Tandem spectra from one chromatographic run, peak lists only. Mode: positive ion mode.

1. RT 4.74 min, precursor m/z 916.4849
916.4891: 5; 638.3368: 43; 621.3101: 100; 565.2467: 10; 509.1850: 5; 335.1753: 2

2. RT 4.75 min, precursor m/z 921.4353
921.4395: 70; 643.2922: 100; 301.1396: 20

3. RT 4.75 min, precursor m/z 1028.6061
1028.6123: 18; 638.3343: 39; 621.3087: 100; 565.2472: 7; 509.1836: 4; 408.3528: 1; 407.3540: 1; 391.2819: 2

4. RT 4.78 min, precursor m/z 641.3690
624.3171: 100; 623.3132: 5; 568.2552: 17; 567.2510: 6; 512.1927: 16; 511.1903: 11; 510.1841: 3; 456.1302: 3;
455.1271: 3; 454.1253: 1; 338.1850: 1; 337.1823: 2; 336.1786: 2; 281.1208: 1; 280.1174: 2; 279.1148: 1;
272.2088: 1; 224.0541: 1; 223.0516: 1

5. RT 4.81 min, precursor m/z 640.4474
623.3151: 100; 622.3132: 5; 621.3292: 1; 567.2537: 25; 566.2509: 7; 511.1913: 23; 510.1886: 13; 509.1837: 3;
455.1282: 5; 454.1259: 4; 453.1211: 1; 337.1836: 3; 336.1807: 4; 335.1770: 2; 281.1203: 2; 280.1178: 3;
279.1148: 2; 273.2122: 1; 272.2087: 2; 271.2057: 2; 224.0554: 2; 223.0521: 2

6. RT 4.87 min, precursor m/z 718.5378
718.5436: 100; 700.5594: 2; 700.5188: 2; 658.5114: 1; 658.4734: 1; 654.5442: 9; 617.1800: 4; 616.1769: 20;
557.1719: 1; 478.2996: 7; 460.2915: 4; 442.2749: 1; 414.3008: 11; 396.2861: 2; 353.2506: 1; 335.2404: 1;
184.0732: 1; 98.0803: 1; 97.0766: 3

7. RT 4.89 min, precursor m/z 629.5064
612.4961: 2; 612.4589: 5; 612.4326: 9; 611.4977: 9; 611.4704: 4; 569.2936: 2; 551.2755: 3; 413.2612: 2;
389.2701: 100; 372.0940: 2; 371.2591: 71; 353.2461: 56; 351.3414: 9; 351.0992: 4; 350.3457: 4; 341.2459: 2;
335.2376: 12; 325.2487: 4; 307.2374: 6; 301.1367: 4; 294.2469: 1; 271.2138: 3; 271.1980: 2; 254.2051: 2;
253.1935: 7; 201.1622: 1; 199.1474: 2; 119.0781: 2

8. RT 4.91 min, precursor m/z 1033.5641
1033.5674: 100; 643.2906: 59; 413.2661: 45

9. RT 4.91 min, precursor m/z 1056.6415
1056.6514: 48; 1026.6899: 2; 1025.6998: 2; 666.3663: 19; 649.3312: 2; 638.3350: 47; 623.3374: 1; 621.3100: 100;
565.2471: 8; 509.1949: 2; 509.1720: 1; 436.3351: 2; 435.3334: 2; 419.3153: 18

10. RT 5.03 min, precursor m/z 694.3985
694.3973: 35; 677.5095: 1; 579.5325: 100; 416.2767: 1; 415.2721: 2; 414.2681: 2; 407.2586: 2; 74.0980: 2

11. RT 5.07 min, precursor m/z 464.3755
464.3703: 100; 447.3384: 6; 447.1384: 2; 447.1108: 4; 446.3799: 5; 446.3636: 2; 431.1101: 2; 429.0891: 4;
423.3344: 8; 423.3101: 5; 386.3621: 2; 343.0111: 1; 341.0117: 2; 301.1395: 3; 290.2872: 1; 212.9803: 1;
207.0296: 3; 177.0854: 1; 167.0733: 1; 149.0400: 5; 149.0181: 1; 125.0650: 1; 74.0976: 49

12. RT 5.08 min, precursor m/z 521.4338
521.4293: 100; 519.7103: 4; 504.3280: 11; 503.3811: 5; 461.3301: 2; 268.8804: 2; 149.0195: 1; 133.0888: 1;
102.1362: 2; 89.1182: 3; 88.1137: 21; 59.0625: 21

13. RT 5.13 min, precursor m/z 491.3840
491.3828: 100; 489.8497: 1; 489.8192: 1; 435.1676: 2; 431.0100: 1; 413.2897: 1; 409.2796: 1; 391.2596: 1;
357.3000: 4; 213.1387: 1; 101.1090: 12; 101.0684: 2; 100.1122: 6; 59.0633: 29

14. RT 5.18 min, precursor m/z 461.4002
461.3956: 100; 443.4120: 4; 443.2397: 2; 429.3707: 47; 429.0827: 5; 426.3593: 7; 419.3598: 19; 419.3421: 6;
403.3479: 6; 401.3853: 6; 387.3564: 4; 383.3767: 3; 373.3112: 5; 345.2841: 3; 333.2794: 4; 317.2544: 4;
291.2265: 3; 261.2546: 2; 229.1525: 2; 221.1632: 9; 177.0852: 4; 155.0715: 17; 153.0568: 10; 149.1052: 4;
137.0920: 4; 131.0827: 5; 107.0891: 2; 71.0614: 7

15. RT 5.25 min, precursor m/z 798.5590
798.5609: 100; 780.5521: 14; 739.4836: 2; 615.4929: 2; 496.3326: 1; 408.3104: 2; 391.2830: 37; 279.1568: 2;
261.1476: 1; 184.0727: 8; 167.0326: 2; 149.0225: 5; 113.1329: 1

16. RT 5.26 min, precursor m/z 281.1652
281.1653: 23; 207.0912: 19; 206.0886: 9; 205.0876: 5; 151.0276: 100; 150.0264: 87; 149.0228: 55; 123.0354: 2;
122.0325: 2; 121.0270: 3; 93.0341: 2; 57.0718: 1

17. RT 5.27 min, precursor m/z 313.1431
313.1463: 66; 296.1909: 3; 295.1785: 2; 278.1729: 2; 271.1617: 7; 263.2357: 4; 239.0697: 4; 226.9816: 2;
212.1028: 4; 212.0884: 2; 211.1891: 3; 205.0846: 42; 149.0220: 100; 131.0848: 1; 121.0236: 2; 105.0268: 4;
91.0554: 62; 88.1138: 1; 59.0683: 3

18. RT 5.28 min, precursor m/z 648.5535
648.5496: 51; 631.5511: 2; 631.5248: 17; 631.3068: 1; 619.1649: 2; 613.5312: 5; 613.5043: 1; 509.3321: 4;
391.2838: 100; 390.0525: 1; 373.2704: 92; 355.2639: 73; 343.2713: 2; 337.2491: 13; 319.2487: 2; 279.1565: 3;
261.1788: 1; 255.1985: 2; 247.1679: 1; 235.1603: 1; 199.1464: 3; 183.1385: 1; 173.1253: 1; 165.1325: 2;
161.1280: 2; 159.1155: 2; 147.1183: 1

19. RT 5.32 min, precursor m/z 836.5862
836.5797: 51; 778.5355: 100; 777.4953: 1; 776.4866: 4; 724.5403: 2; 723.5406: 2; 623.5063: 1; 576.5018: 2;
429.3685: 2; 184.0735: 9; 165.0900: 1

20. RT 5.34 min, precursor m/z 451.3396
434.3524: 8; 434.3347: 47; 433.3837: 23; 409.3264: 50; 392.2879: 26; 391.3168: 28; 373.2880: 11; 352.3542: 42;
350.3383: 14; 301.1452: 26; 297.1989: 6; 251.1624: 6; 213.1149: 5; 173.0780: 32; 149.0213: 10; 102.1270: 18;
71.0862: 5; 60.0853: 15; 60.0705: 6; 60.0642: 32; 59.0624: 100

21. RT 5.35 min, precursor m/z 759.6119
742.5483: 1; 724.5266: 1; 701.5548: 100; 184.0729: 18

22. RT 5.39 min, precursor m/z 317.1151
317.1156: 100; 300.2790: 3; 264.2341: 2; 261.1227: 3; 258.2472: 6; 256.9649: 14; 168.9432: 2; 128.9543: 1;
88.1100: 1; 86.0956: 4; 86.0629: 3; 59.0591: 1

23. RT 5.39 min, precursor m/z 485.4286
485.4240: 100; 207.1046: 1; 59.0628: 34

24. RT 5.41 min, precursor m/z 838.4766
838.4847: 100; 826.5342: 3; 821.5373: 1; 782.4249: 1; 780.5433: 55; 779.5587: 1; 779.5393: 1; 779.5071: 1;
778.4836: 1; 655.4620: 2; 649.5057: 1; 601.3433: 1; 431.3527: 3; 431.3343: 1; 385.2753: 1; 339.2851: 2;
185.0784: 1; 184.0723: 5

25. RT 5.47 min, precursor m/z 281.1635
281.1655: 19; 239.1482: 1; 207.0909: 18; 206.0904: 8; 205.0859: 3; 151.0284: 100; 150.0266: 66; 149.0228: 46;
123.0327: 3; 122.0304: 3; 121.0277: 3; 94.0382: 1; 65.0414: 1

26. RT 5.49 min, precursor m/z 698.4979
698.4980: 86; 681.4067: 2; 657.1824: 2; 656.1667: 11; 653.4434: 21; 639.1544: 10; 638.1581: 100; 595.1792: 2;
594.1895: 5; 594.1646: 14; 579.1432: 2; 550.1790: 2; 522.1829: 1; 522.1410: 1; 521.1469: 9; 519.3615: 2;
385.3019: 1; 119.0871: 5

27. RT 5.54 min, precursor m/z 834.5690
776.5546: 22; 776.5198: 21; 752.5161: 100; 749.5552: 3; 717.4452: 7; 693.4431: 14; 649.5139: 80; 641.5087: 16;
623.4983: 5; 569.4532: 11; 561.2885: 4; 444.3856: 4; 427.3708: 8; 385.2703: 10; 313.2704: 43; 311.2401: 8;
293.2254: 4; 184.0716: 14

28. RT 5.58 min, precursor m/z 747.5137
747.5220: 74; 742.5747: 3; 742.5491: 2; 741.5425: 9; 730.5807: 1; 693.4468: 5; 689.5917: 8; 689.5516: 91;
687.1922: 2; 636.0532: 2; 575.5231: 5; 575.4969: 18; 575.4572: 1; 469.3650: 62; 430.3793: 2; 414.3037: 1;
301.1414: 100; 184.0716: 27

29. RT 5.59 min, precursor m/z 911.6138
911.6096: 100; 908.6018: 1; 867.5234: 16; 853.5721: 1; 853.5231: 2; 829.5709: 1; 829.5485: 2; 829.5284: 1;
828.5432: 1; 827.5748: 1; 827.5400: 1; 827.5162: 1; 826.5327: 29; 824.5709: 1; 790.4366: 1; 780.5563: 2;
767.4727: 3; 767.4404: 4; 753.5195: 4; 752.4998: 1; 643.4683: 4; 633.4307: 1; 633.1756: 1; 539.2946: 1;
517.3068: 4; 516.3073: 4; 436.1959: 2; 435.1843: 1

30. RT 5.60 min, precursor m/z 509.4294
509.4250: 100; 451.3726: 28; 409.3292: 7; 391.3123: 3; 373.3018: 5; 335.2687: 1; 307.2150: 1; 301.1443: 5;
293.2132: 3; 279.1993: 1; 265.1712: 2; 251.1622: 2; 233.1534: 4; 231.0943: 1; 223.0562: 1; 191.1172: 2;
187.0262: 2; 177.0868: 3; 155.1930: 1; 151.0690: 2; 119.0331: 3; 119.0239: 1; 118.0850: 2; 109.1025: 1;
59.0630: 27

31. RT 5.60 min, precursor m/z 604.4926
586.4929: 27; 586.4609: 27; 455.3296: 19; 441.3113: 19; 369.3658: 17; 366.2716: 40; 366.2558: 59; 348.2511: 100;
88.1169: 4

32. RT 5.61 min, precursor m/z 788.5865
788.5889: 34; 730.5350: 100; 599.5011: 3; 184.0732: 11

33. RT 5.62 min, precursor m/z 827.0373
827.0291: 10; 809.5902: 5; 808.5767: 4; 768.4624: 100; 767.4560: 45; 644.4694: 82; 643.4660: 51; 622.4887: 8;
621.4737: 5; 184.0722: 4; 146.9810: 4

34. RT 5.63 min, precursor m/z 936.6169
936.6281: 14; 892.5145: 1; 878.5656: 100; 876.5511: 6; 826.5197: 1; 806.5953: 3; 805.5407: 4; 804.5331: 4;
693.5004: 1; 184.0727: 5

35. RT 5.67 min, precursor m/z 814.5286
814.5214: 2; 802.5330: 2; 756.5504: 100; 625.5153: 2; 184.0736: 11

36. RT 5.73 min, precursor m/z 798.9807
794.4866: 7; 781.5544: 9; 780.5739: 10; 778.5385: 9; 759.4469: 4; 757.5276: 9; 756.5335: 5; 739.4734: 6;
618.5609: 9; 497.3362: 5; 496.3383: 50; 391.2809: 31; 184.0728: 100; 149.0229: 11

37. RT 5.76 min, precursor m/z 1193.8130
1193.8094: 100; 854.5474: 3; 853.5540: 21; 852.5504: 32; 831.5700: 7; 830.5648: 67; 828.5488: 2; 827.5402: 3;
826.5357: 4; 806.5649: 1; 805.5582: 4; 804.5467: 4; 803.5557: 12; 802.5455: 15; 801.5412: 5; 794.4805: 2;
793.4778: 3; 781.5495: 3; 780.5516: 10; 779.5339: 31; 778.5308: 65; 757.5579: 8; 756.5496: 70; 720.4594: 3;
719.4654: 4; 595.4638: 3; 219.1744: 2; 184.0726: 3

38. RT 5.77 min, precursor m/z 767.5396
767.5424: 60; 757.5480: 12; 756.5478: 100; 750.5396: 1; 720.4561: 1; 719.4568: 11; 714.5029: 2; 708.5140: 1;
708.4766: 1; 626.5162: 3; 596.4755: 1; 595.4662: 9; 584.5020: 2; 574.5047: 1; 573.5049: 2; 573.4816: 2;
194.0600: 1; 184.0727: 13

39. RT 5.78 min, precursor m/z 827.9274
809.5698: 9; 808.5630: 4; 807.6001: 5; 807.5567: 18; 806.5524: 17; 804.5401: 11; 803.5357: 46; 802.5345: 100;
794.4807: 6; 793.4686: 19; 778.5380: 10; 769.5477: 8; 769.5037: 7; 769.4666: 33; 768.4595: 55; 767.4499: 8;
756.5470: 4; 743.4907: 5; 743.4489: 11; 693.4767: 5; 670.4895: 6; 669.4793: 14; 645.4819: 52; 644.4692: 45;
643.4684: 8; 622.4807: 9; 619.4666: 22; 184.0725: 42

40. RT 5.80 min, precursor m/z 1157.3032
1157.3112: 93; 854.5566: 4; 853.5501: 7; 852.5433: 6; 831.5606: 5; 828.5491: 3; 806.5484: 3; 804.5508: 3;
803.5470: 7; 802.5256: 46; 781.5460: 4; 780.5408: 35; 779.5369: 20; 779.5070: 5; 778.5258: 100; 757.5553: 30;
756.5488: 91; 727.5592: 9; 726.5918: 4; 726.5460: 9; 725.5532: 15; 719.4593: 4; 704.5682: 10; 703.5853: 6;
703.5583: 9; 669.4849: 4; 595.4667: 4; 184.0721: 6

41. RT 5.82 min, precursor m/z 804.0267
801.9894: 3; 786.5327: 2; 782.5533: 3; 781.5458: 3; 780.5490: 10; 779.5394: 5; 778.5322: 8; 769.4716: 1;
757.5555: 1; 756.5428: 3; 745.5457: 1; 745.4658: 18; 744.4636: 17; 743.4522: 3; 703.5760: 2; 645.4778: 2;
621.4735: 13; 620.4694: 20; 619.4672: 6; 595.4665: 1; 221.1804: 2; 220.1777: 7; 219.1747: 7; 184.0734: 100;
146.9820: 2; 124.9999: 2; 86.0980: 1

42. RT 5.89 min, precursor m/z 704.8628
702.3287: 7; 686.5652: 13; 185.0757: 44; 184.0729: 100; 166.0611: 1; 125.0004: 6; 86.0979: 3

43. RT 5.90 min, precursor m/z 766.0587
766.0532: 19; 757.5548: 2; 746.4987: 1; 745.4987: 1; 731.5572: 1; 728.5178: 2; 727.5581: 6; 726.5576: 19;
725.5517: 100; 708.5497: 5; 707.5369: 9; 707.4600: 19; 706.5259: 4; 704.5812: 9; 703.5704: 69; 667.4973: 5;
666.4823: 19; 645.4848: 10; 625.5471: 2; 625.5184: 5; 623.5026: 1; 621.4949: 2; 583.4715: 14; 561.4832: 5;
543.4877: 4; 542.4901: 9; 184.0736: 29; 146.9811: 3

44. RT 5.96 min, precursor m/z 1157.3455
829.5601: 16; 828.5433: 26; 806.5715: 19; 805.5577: 20; 805.5276: 15; 804.5472: 100; 782.5874: 16; 782.5593: 10;
780.5483: 16; 780.5160: 8; 779.5396: 49; 778.5352: 69; 766.5259: 16; 757.5495: 10; 756.5588: 21; 756.5363: 12;
745.4774: 9; 729.5181: 9; 728.5213: 31; 726.5765: 13; 726.5497: 20; 725.5796: 12; 725.5424: 35; 719.4811: 8;
707.4650: 9; 704.5685: 15; 703.5819: 25; 669.4435: 10

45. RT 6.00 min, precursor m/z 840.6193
782.5662: 100; 781.4777: 3; 657.4859: 2; 184.0730: 11

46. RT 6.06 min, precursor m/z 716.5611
716.5558: 100; 699.3528: 1; 698.5574: 32; 639.3065: 1; 616.1598: 1; 609.2412: 1; 554.5060: 2; 536.5001: 14;
520.5104: 1; 518.4953: 8; 506.5009: 1; 506.4800: 2; 462.2983: 1; 438.1942: 1; 282.2796: 1; 272.2562: 1;
264.2670: 5; 252.2670: 1; 184.0729: 16

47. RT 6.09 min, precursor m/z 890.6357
890.6328: 24; 832.5795: 100; 807.5712: 43; 806.5692: 7; 629.5539: 1; 184.0738: 9

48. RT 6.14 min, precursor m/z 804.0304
801.9812: 2; 785.5858: 2; 785.5541: 1; 784.5714: 41; 783.5656: 100; 782.5681: 71; 780.5485: 2; 780.5081: 2;
769.4536: 3; 758.5743: 13; 758.5408: 1; 745.4758: 18; 663.5408: 2; 621.4796: 20; 496.3365: 1; 220.1740: 2;
219.1717: 2; 185.0787: 6; 184.0736: 55; 146.9799: 2; 125.0002: 2

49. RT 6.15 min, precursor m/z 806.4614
803.9948: 42; 623.5043: 3; 550.3282: 5; 496.3383: 11; 478.3278: 4; 185.0645: 10; 184.9653: 4; 184.8562: 6;
184.0726: 100; 125.0001: 12; 86.0977: 5

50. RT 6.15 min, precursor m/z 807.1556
804.9955: 10; 803.9920: 2; 497.3430: 2; 496.3380: 3; 185.0753: 20; 184.9621: 4; 184.8565: 2; 184.0729: 100;
166.0636: 2; 125.0005: 9; 86.0981: 4

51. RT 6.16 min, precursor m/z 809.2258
806.9924: 7; 187.0808: 2; 186.0782: 22; 185.0767: 40; 184.0735: 100; 125.0003: 4

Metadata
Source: Mus musculus
Study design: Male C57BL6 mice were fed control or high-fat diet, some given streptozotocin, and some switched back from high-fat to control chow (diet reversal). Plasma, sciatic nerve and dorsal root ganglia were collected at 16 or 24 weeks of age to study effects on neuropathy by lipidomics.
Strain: C57BL/6
Material: plasma
Treatment: control diet
Time: 16 weeks of age
Dataset: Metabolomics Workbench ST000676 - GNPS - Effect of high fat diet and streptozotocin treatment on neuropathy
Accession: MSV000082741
